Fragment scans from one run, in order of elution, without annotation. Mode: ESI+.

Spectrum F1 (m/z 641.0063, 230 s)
141.127 (4), 191.958 (5), 214.861 (5), 216.120 (4), 281.068 (4), 328.889 (6), 412.196 (4), 443.966 (4), 455.987 (5), 509.886 (5), 539.021 (4), 540.000 (9), 582.012 (12), 585.069 (5), 597.971 (4), 601.952 (4), 602.020 (100), 603.018 (11), 641.003 (17)

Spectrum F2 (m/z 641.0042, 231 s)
125.036 (3), 188.009 (4), 217.135 (3), 269.943 (3), 320.364 (3), 346.961 (4), 386.948 (4), 414.951 (4), 448.974 (4), 455.983 (3), 460.971 (4), 464.295 (3), 488.791 (3), 506.142 (3), 518.012 (4), 522.009 (3), 539.992 (6), 542.013 (3), 557.968 (3), 582.027 (11), 582.904 (3), 583.007 (3), 597.981 (3), 602.023 (100), 603.020 (9), 619.953 (3), 637.958 (3), 641.004 (9)

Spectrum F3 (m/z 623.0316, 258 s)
245.938 (3), 269.938 (4), 274.934 (4), 287.948 (5), 289.943 (7), 290.927 (4), 291.937 (4), 329.959 (4), 331.953 (14), 351.958 (9), 353.956 (5), 373.965 (4), 393.970 (22), 395.966 (5), 411.981 (4), 413.976 (14), 415.973 (15), 455.987 (19), 457.983 (6), 475.992 (24), 477.989 (41), 478.985 (4), 540.005 (100), 541.006 (12), 558.016 (35), 559.018 (4), 623.031 (92)

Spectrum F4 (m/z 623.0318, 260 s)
125.995 (4), 269.937 (4), 287.947 (5), 289.943 (8), 290.928 (4), 291.938 (5), 311.947 (4), 329.958 (4), 331.953 (12), 333.950 (3), 351.959 (9), 353.956 (6), 373.964 (5), 393.970 (24), 395.966 (4), 413.977 (16), 415.972 (13), 455.988 (20), 457.984 (7), 475.993 (22), 477.988 (37), 478.990 (5), 540.006 (100), 541.007 (12), 558.016 (33), 559.019 (4), 623.032 (88)

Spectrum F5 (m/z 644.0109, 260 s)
180.978 (7), 213.023 (5), 227.061 (6), 248.945 (5), 274.940 (5), 283.118 (6), 321.024 (5), 333.952 (5), 393.968 (16), 455.985 (13), 518.015 (11), 519.041 (6), 540.000 (8), 541.009 (5), 549.136 (7), 560.239 (5), 562.001 (10), 594.973 (5), 602.024 (60), 602.946 (7), 603.033 (10), 644.012 (100)

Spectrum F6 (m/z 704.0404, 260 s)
110.076 (6), 184.080 (6), 220.959 (6), 297.020 (6), 381.023 (6), 395.035 (6), 398.911 (6), 421.662 (6), 445.231 (7), 467.216 (6), 517.809 (6), 602.017 (8), 622.015 (6), 622.055 (11), 644.013 (100), 645.018 (13), 646.033 (9), 662.904 (7), 685.970 (17)

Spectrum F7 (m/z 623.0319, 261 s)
269.936 (4), 287.948 (4), 289.944 (6), 290.927 (4), 329.957 (4), 331.954 (11), 333.949 (4), 351.958 (8), 353.955 (5), 373.963 (4), 393.971 (20), 395.964 (4), 413.976 (14), 415.972 (14), 455.987 (18), 457.983 (6), 475.992 (22), 477.989 (36), 478.988 (4), 540.006 (99), 541.009 (10), 558.017 (33), 623.032 (100)

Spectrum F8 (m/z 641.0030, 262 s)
117.969 (5), 167.998 (4), 183.954 (4), 229.073 (4), 247.062 (4), 271.156 (4), 292.936 (5), 300.164 (6), 415.027 (4), 415.979 (5), 454.994 (5), 457.979 (4), 517.989 (10), 558.944 (4), 592.770 (4), 599.968 (4), 602.023 (100), 603.027 (24), 622.028 (5), 640.996 (21)

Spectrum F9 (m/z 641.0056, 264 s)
173.112 (3), 193.085 (4), 194.119 (4), 204.982 (3), 216.977 (4), 311.951 (4), 361.944 (3), 393.877 (5), 439.181 (5), 477.973 (5), 494.815 (4), 503.854 (4), 518.005 (6), 538.008 (7), 540.022 (9), 542.033 (3), 558.020 (3), 582.056 (4), 602.022 (100), 602.971 (4), 603.024 (28), 604.056 (8), 617.977 (5), 622.020 (5), 641.008 (23)

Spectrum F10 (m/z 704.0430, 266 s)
175.032 (6), 327.078 (5), 371.025 (5), 476.882 (6), 494.377 (6), 515.004 (8), 555.297 (6), 602.029 (21), 641.031 (6), 644.011 (100), 645.025 (18), 685.974 (9)

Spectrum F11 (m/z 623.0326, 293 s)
125.996 (4), 269.937 (5), 287.947 (4), 289.943 (7), 291.940 (4), 311.945 (4), 329.955 (4), 331.953 (15), 351.959 (9), 353.956 (5), 373.962 (4), 393.970 (21), 413.977 (14), 415.972 (13), 455.987 (19), 457.983 (7), 475.993 (23), 477.988 (41), 478.987 (5), 540.005 (100), 541.009 (11), 558.016 (32), 559.019 (4), 623.031 (100)

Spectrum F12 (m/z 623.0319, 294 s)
269.939 (4), 287.947 (4), 289.944 (6), 290.929 (5), 291.938 (4), 331.954 (12), 333.951 (4), 351.960 (9), 353.955 (4), 373.965 (5), 393.970 (23), 395.967 (5), 413.977 (15), 415.972 (13), 455.986 (21), 457.983 (6), 475.993 (22), 477.989 (38), 478.990 (5), 540.006 (100), 541.009 (11), 558.017 (34), 623.032 (94)

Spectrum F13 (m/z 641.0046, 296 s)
138.987 (6), 139.117 (6), 149.028 (7), 172.955 (5), 185.007 (7), 242.985 (6), 258.944 (8), 314.966 (6), 330.142 (6), 413.995 (6), 424.885 (6), 439.411 (7), 467.827 (7), 505.900 (7), 578.987 (6), 580.260 (6), 602.025 (100), 603.023 (11), 621.996 (6), 622.051 (7)

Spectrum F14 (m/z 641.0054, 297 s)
109.108 (5), 175.105 (5), 206.012 (6), 291.011 (5), 311.000 (6), 324.903 (5), 339.040 (5), 351.936 (6), 351.964 (6), 377.145 (5), 393.964 (6), 432.142 (5), 470.000 (5), 495.331 (6), 511.919 (5), 518.030 (7), 519.006 (7), 539.228 (5), 540.008 (10), 542.134 (5), 555.011 (5), 601.969 (5), 602.022 (100), 603.020 (9), 604.021 (5), 622.023 (5), 637.993 (5), 641.014 (11)

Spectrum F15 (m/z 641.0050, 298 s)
139.107 (5), 150.973 (6), 215.176 (6), 249.218 (6), 334.996 (6), 378.706 (6), 393.965 (8), 435.742 (5), 456.002 (8), 498.977 (7), 505.141 (5), 540.020 (14), 561.997 (9), 573.979 (6), 602.028 (100), 602.966 (6), 603.037 (10)

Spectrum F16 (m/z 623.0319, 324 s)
125.996 (4), 269.937 (5), 287.947 (4), 289.943 (7), 290.928 (4), 291.939 (5), 311.948 (5), 329.960 (4), 331.953 (11), 351.960 (9), 353.956 (4), 373.961 (4), 391.976 (4), 393.970 (25), 395.965 (5), 413.977 (17), 415.971 (14), 455.987 (19), 457.983 (6), 475.993 (25), 477.989 (43), 478.988 (4), 540.006 (100), 541.007 (12), 558.016 (36), 559.019 (5), 623.033 (96)

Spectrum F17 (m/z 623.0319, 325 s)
287.948 (4), 289.946 (7), 290.929 (5), 291.940 (4), 329.959 (3), 331.953 (11), 333.950 (4), 349.964 (4), 351.962 (9), 353.955 (4), 373.962 (4), 391.973 (3), 393.970 (24), 395.968 (4), 413.977 (14), 415.974 (14), 455.986 (21), 457.984 (7), 475.994 (25), 477.991 (41), 478.987 (5), 540.007 (100), 541.010 (12), 558.018 (31), 559.022 (5), 623.032 (90)

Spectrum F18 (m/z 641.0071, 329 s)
101.064 (8), 318.913 (11), 382.892 (9), 513.014 (9), 517.999 (11), 540.015 (9), 564.074 (10), 602.020 (100), 603.036 (9), 619.939 (10), 637.965 (9)

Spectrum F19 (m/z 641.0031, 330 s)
134.032 (18), 154.027 (16), 207.075 (18), 208.856 (18), 228.889 (13), 249.025 (21), 314.812 (13), 354.935 (15), 517.995 (18), 602.019 (100), 639.052 (14)

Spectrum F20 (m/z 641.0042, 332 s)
120.057 (15), 277.016 (14), 341.048 (11), 371.984 (15), 376.029 (12), 499.296 (10), 518.024 (14), 529.985 (15), 582.016 (24), 602.023 (100), 603.133 (12), 605.027 (10), 634.373 (11), 641.003 (35)

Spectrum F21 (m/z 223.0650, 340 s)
95.093 (31), 115.060 (31), 136.052 (31), 139.048 (33), 149.086 (28), 155.018 (25), 162.121 (38), 163.065 (47), 171.024 (29), 190.087 (30), 191.009 (50), 195.992 (26), 207.030 (66), 207.993 (25), 208.045 (34), 209.012 (100), 213.001 (27)

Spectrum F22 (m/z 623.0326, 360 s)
269.938 (5), 287.947 (5), 289.942 (8), 290.928 (4), 291.937 (4), 331.954 (12), 333.949 (4), 351.960 (8), 352.943 (3), 353.955 (5), 391.973 (4), 393.970 (19), 395.966 (4), 413.976 (14), 415.972 (14), 455.986 (19), 457.982 (5), 475.993 (24), 477.989 (40), 478.990 (4), 540.005 (100), 541.010 (14), 558.017 (32), 559.019 (4), 623.032 (91)

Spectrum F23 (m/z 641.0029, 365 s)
133.109 (29), 197.136 (24), 286.942 (19), 319.219 (19), 338.202 (19), 371.174 (24), 399.238 (18), 492.059 (18), 602.020 (100), 603.042 (31), 641.000 (46)

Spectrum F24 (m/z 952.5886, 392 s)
199.106 (6), 242.154 (5), 270.146 (9), 276.145 (5), 282.179 (15), 355.198 (24), 356.204 (5), 374.243 (7), 395.265 (7), 440.245 (35), 441.256 (12), 442.250 (6), 484.322 (6), 523.325 (8), 568.307 (15), 651.386 (4), 653.364 (25), 654.359 (10), 738.342 (9), 738.414 (38), 739.419 (10), 766.478 (15), 767.463 (15), 768.495 (100), 769.503 (42), 770.515 (15), 851.498 (8), 938.523 (5)

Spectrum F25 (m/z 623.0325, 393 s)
247.934 (3), 269.935 (3), 287.948 (4), 289.944 (7), 290.928 (4), 291.936 (4), 311.945 (4), 329.957 (4), 331.952 (13), 333.948 (4), 351.960 (10), 353.954 (5), 373.964 (4), 391.977 (4), 393.970 (22), 395.967 (3), 413.977 (15), 415.972 (13), 455.987 (21), 457.982 (8), 475.993 (21), 477.988 (39), 478.986 (4), 540.005 (100), 541.010 (12), 558.016 (36), 559.016 (4), 623.032 (85)

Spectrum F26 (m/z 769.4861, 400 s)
120.969 (6), 169.134 (8), 171.141 (5), 184.074 (100), 185.072 (12), 185.996 (6), 197.132 (24), 212.140 (5), 215.137 (5), 228.180 (8), 236.142 (7), 254.196 (7), 282.179 (44), 283.190 (12), 328.183 (6), 340.192 (5), 357.207 (5), 357.234 (6), 367.290 (6), 393.187 (5), 474.364 (6), 481.366 (5), 482.662 (5), 524.305 (9), 626.508 (5), 737.602 (5), 752.622 (6), 769.476 (11)

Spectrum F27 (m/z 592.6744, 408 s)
140.069 (5), 215.072 (4), 273.109 (5), 592.674 (100)

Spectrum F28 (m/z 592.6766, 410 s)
134.060 (7), 178.123 (6), 209.133 (6), 269.270 (6), 284.333 (7), 325.975 (5), 345.196 (5), 590.330 (5), 592.674 (100)

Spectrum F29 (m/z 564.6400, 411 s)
137.098 (5), 184.072 (9), 200.138 (6), 209.079 (6), 239.129 (6), 256.296 (5), 284.325 (6), 300.284 (7), 408.019 (6), 437.201 (6), 487.127 (6), 512.086 (6), 520.339 (6), 562.625 (10), 564.644 (100)

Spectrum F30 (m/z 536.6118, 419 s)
199.996 (2), 282.263 (1), 283.276 (2), 284.332 (6), 327.230 (1), 355.223 (2), 359.129 (2), 504.080 (1), 534.621 (2), 536.610 (100)

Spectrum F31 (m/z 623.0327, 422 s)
269.937 (4), 289.944 (8), 290.925 (4), 291.938 (4), 311.947 (4), 329.955 (4), 331.954 (10), 349.962 (4), 351.959 (10), 353.953 (5), 373.966 (4), 391.972 (4), 393.969 (26), 395.964 (4), 413.974 (16), 415.972 (14), 455.985 (22), 457.983 (7), 475.993 (24), 477.988 (42), 478.986 (5), 540.005 (100), 541.008 (13), 558.015 (33), 559.019 (5), 623.032 (92)

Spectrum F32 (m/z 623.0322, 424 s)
287.949 (4), 289.942 (7), 291.938 (4), 309.949 (4), 311.946 (4), 329.956 (4), 331.954 (10), 333.951 (4), 351.959 (10), 352.942 (4), 353.953 (5), 393.969 (22), 395.965 (5), 413.976 (16), 415.971 (14), 455.987 (17), 457.985 (6), 475.992 (21), 477.988 (39), 478.984 (4), 540.005 (100), 541.006 (12), 558.016 (34), 559.020 (4), 623.032 (94)

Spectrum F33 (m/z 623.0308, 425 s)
125.994 (4), 269.937 (5), 287.948 (4), 289.942 (7), 290.924 (4), 311.945 (4), 329.957 (5), 331.951 (14), 333.947 (6), 351.957 (10), 352.943 (4), 353.954 (6), 373.961 (5), 391.977 (4), 393.968 (23), 395.969 (4), 413.975 (15), 415.971 (18), 455.985 (21), 457.981 (7), 475.993 (26), 477.987 (39), 478.984 (4), 540.004 (100), 541.008 (12), 558.015 (38), 559.017 (4), 623.030 (90)

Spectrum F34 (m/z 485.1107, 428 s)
155.001 (4), 168.058 (4), 207.035 (7), 223.065 (4), 224.068 (7), 225.048 (20), 226.053 (10), 227.037 (17), 228.044 (10), 229.024 (4), 269.948 (5), 299.020 (4), 299.069 (10), 300.065 (10), 301.059 (20), 302.056 (5), 303.047 (4), 305.023 (3), 357.067 (4), 357.200 (3), 402.827 (4), 485.104 (100)

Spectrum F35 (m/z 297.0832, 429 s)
129.132 (7), 148.088 (7), 176.091 (7), 200.091 (7), 201.121 (10), 215.040 (7), 225.047 (27), 226.045 (14), 227.035 (7), 238.107 (8), 254.141 (8), 258.249 (6), 265.026 (14), 266.996 (36), 268.010 (9), 268.997 (7), 281.056 (17), 282.050 (9), 283.032 (100), 285.033 (14)

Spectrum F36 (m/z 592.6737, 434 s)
125.101 (2), 202.131 (2), 212.080 (2), 245.061 (2), 280.289 (2), 284.296 (2), 336.983 (2), 340.397 (3), 434.321 (2), 445.257 (2), 471.272 (2), 592.673 (100)

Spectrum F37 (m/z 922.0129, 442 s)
125.104 (11), 146.984 (9), 175.147 (9), 184.079 (15), 208.000 (6), 271.114 (6), 282.185 (6), 283.020 (33), 291.949 (5), 325.020 (7), 328.116 (5), 355.194 (6), 358.207 (7), 368.251 (6), 412.932 (6), 440.251 (7), 456.058 (6), 578.515 (7), 599.229 (9), 599.499 (5), 602.520 (9), 721.488 (8), 746.478 (6), 747.506 (11), 748.488 (9), 781.559 (8), 806.572 (7), 922.017 (100)

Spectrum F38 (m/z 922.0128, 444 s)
104.108 (7), 146.987 (22), 153.037 (5), 173.118 (5), 179.146 (6), 184.075 (23), 283.018 (7), 283.044 (5), 297.010 (5), 301.145 (5), 305.160 (5), 327.211 (6), 355.191 (6), 372.273 (8), 549.372 (6), 559.930 (5), 575.500 (5), 577.500 (5), 595.406 (6), 597.468 (6), 623.508 (6), 747.484 (5), 747.516 (6), 780.553 (8), 789.466 (6), 806.565 (21), 918.538 (5), 922.010 (100)

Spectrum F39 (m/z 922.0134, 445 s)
174.030 (4), 184.077 (26), 200.138 (5), 270.120 (7), 317.215 (6), 383.275 (5), 440.253 (5), 447.210 (5), 467.161 (4), 540.368 (5), 551.499 (4), 666.636 (5), 669.369 (4), 747.472 (5), 747.513 (5), 751.167 (5), 779.595 (4), 780.536 (4), 781.540 (6), 782.568 (6), 782.664 (4), 806.580 (6), 807.578 (5), 922.014 (100)

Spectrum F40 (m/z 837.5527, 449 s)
109.106 (11), 135.118 (6), 137.136 (6), 139.111 (6), 145.002 (6), 146.984 (23), 149.135 (6), 153.125 (9), 155.007 (7), 184.072 (36), 239.235 (11), 262.052 (6), 265.260 (9), 321.209 (5), 548.317 (5), 575.501 (13), 576.497 (7), 577.516 (100), 578.522 (24), 579.527 (9), 597.479 (9), 598.498 (6), 721.477 (9), 722.479 (8), 748.496 (6), 780.544 (14), 781.558 (9), 798.927 (6)

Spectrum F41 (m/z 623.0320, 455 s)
125.996 (3), 245.939 (4), 287.950 (5), 289.946 (6), 290.927 (4), 291.939 (3), 309.951 (3), 329.958 (4), 331.954 (12), 333.949 (3), 351.958 (10), 353.956 (6), 371.972 (3), 373.965 (4), 393.972 (27), 395.968 (5), 413.977 (15), 415.973 (15), 455.987 (19), 457.984 (6), 475.994 (25), 477.991 (43), 478.992 (6), 540.007 (100), 541.009 (12), 558.018 (36), 559.024 (4), 623.033 (93)

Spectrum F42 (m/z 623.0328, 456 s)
247.932 (4), 269.937 (5), 287.946 (4), 289.943 (8), 290.927 (5), 291.938 (5), 311.947 (4), 329.958 (5), 331.953 (13), 333.948 (4), 351.959 (9), 353.955 (5), 373.966 (5), 393.969 (24), 395.966 (5), 413.976 (15), 415.972 (14), 455.987 (20), 457.983 (6), 475.993 (24), 477.988 (37), 478.989 (4), 540.005 (100), 541.006 (12), 558.018 (33), 559.018 (4), 620.704 (4), 623.031 (91)

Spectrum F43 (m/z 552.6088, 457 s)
153.052 (5), 170.151 (5), 193.198 (9), 225.036 (6), 229.146 (6), 253.202 (6), 267.271 (15), 296.278 (8), 296.328 (84), 297.334 (16), 300.333 (14), 324.360 (7), 334.162 (6), 534.560 (10), 534.607 (15), 550.545 (14), 550.588 (45), 550.623 (56), 552.602 (100)

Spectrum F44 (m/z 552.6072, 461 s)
105.075 (5), 123.124 (6), 177.120 (5), 223.069 (18), 267.267 (31), 268.310 (6), 283.316 (12), 296.329 (50), 297.336 (19), 299.066 (7), 300.333 (18), 303.015 (8), 325.366 (5), 355.077 (10), 371.165 (5), 469.263 (5), 505.383 (5), 534.611 (11), 535.591 (7), 550.590 (60), 550.628 (54), 552.603 (100)

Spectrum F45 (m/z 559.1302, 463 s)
167.058 (2), 223.064 (12), 224.068 (5), 225.046 (20), 226.045 (9), 227.042 (15), 228.041 (2), 268.997 (3), 284.054 (2), 285.012 (3), 286.013 (7), 287.008 (10), 288.004 (5), 289.010 (2), 299.064 (11), 300.062 (9), 301.058 (13), 302.059 (4), 303.050 (2), 304.019 (3), 305.025 (3), 355.070 (3), 356.070 (3), 357.068 (17), 358.064 (6), 359.050 (3), 375.086 (3), 559.132 (100)

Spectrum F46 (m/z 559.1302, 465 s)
109.090 (3), 167.054 (3), 223.063 (13), 224.069 (7), 225.043 (17), 226.048 (17), 227.042 (12), 228.046 (4), 234.220 (3), 281.042 (4), 284.038 (7), 285.008 (9), 286.010 (8), 287.001 (8), 288.017 (3), 289.006 (3), 299.059 (8), 300.061 (7), 301.060 (14), 303.054 (4), 304.016 (3), 306.020 (6), 326.986 (3), 357.070 (15), 358.074 (4), 359.031 (3), 359.072 (4), 559.132 (100)

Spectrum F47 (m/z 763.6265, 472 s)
125.003 (2), 137.135 (2), 184.075 (100), 185.078 (12), 186.077 (4), 236.150 (4), 239.238 (4), 265.252 (5), 313.273 (4), 339.289 (4), 352.284 (4), 498.378 (4), 500.394 (5), 501.391 (2), 575.500 (4), 576.501 (2), 577.519 (42), 578.520 (18), 579.529 (4), 763.625 (4)

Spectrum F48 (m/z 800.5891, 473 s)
144.107 (5), 146.983 (5), 184.074 (100), 185.084 (6), 225.018 (10), 227.119 (3), 236.153 (16), 277.201 (3), 402.251 (6), 428.254 (3), 437.357 (3), 456.365 (9), 474.379 (33), 475.389 (5), 503.415 (3), 528.381 (4), 628.476 (7), 638.522 (3), 640.474 (15), 641.484 (7), 655.492 (3), 656.486 (4), 666.508 (9), 668.504 (6), 732.572 (6), 733.581 (4), 748.584 (6), 749.594 (8)

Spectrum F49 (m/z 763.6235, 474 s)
95.091 (3), 135.120 (3), 184.074 (100), 185.078 (12), 186.079 (8), 236.150 (4), 239.235 (5), 265.252 (4), 313.271 (4), 326.270 (2), 339.294 (2), 352.281 (4), 498.379 (5), 499.378 (2), 500.392 (6), 501.396 (3), 575.508 (3), 576.508 (3), 577.517 (51), 578.524 (22), 579.520 (5), 673.531 (3), 760.599 (3), 763.622 (7)

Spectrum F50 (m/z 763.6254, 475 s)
95.092 (2), 125.002 (3), 184.075 (100), 185.078 (17), 186.080 (5), 236.149 (4), 239.237 (6), 240.242 (2), 265.254 (5), 313.273 (3), 339.289 (5), 352.283 (5), 498.377 (7), 500.394 (5), 501.397 (3), 575.501 (4), 576.506 (3), 577.519 (54), 578.521 (20), 579.528 (4), 672.525 (2), 673.540 (3), 760.591 (2), 763.630 (7)

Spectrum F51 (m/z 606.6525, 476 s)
109.103 (9), 121.097 (3), 165.110 (4), 184.077 (4), 185.083 (3), 239.236 (3), 267.270 (6), 281.088 (4), 296.332 (15), 297.333 (3), 314.267 (3), 323.335 (9), 351.354 (3), 352.385 (7), 353.396 (3), 356.383 (5), 467.370 (4), 475.346 (3), 507.367 (3), 507.416 (4), 590.646 (4), 603.426 (3), 604.637 (4), 606.655 (100)

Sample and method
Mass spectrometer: maXis
Run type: blank
Project: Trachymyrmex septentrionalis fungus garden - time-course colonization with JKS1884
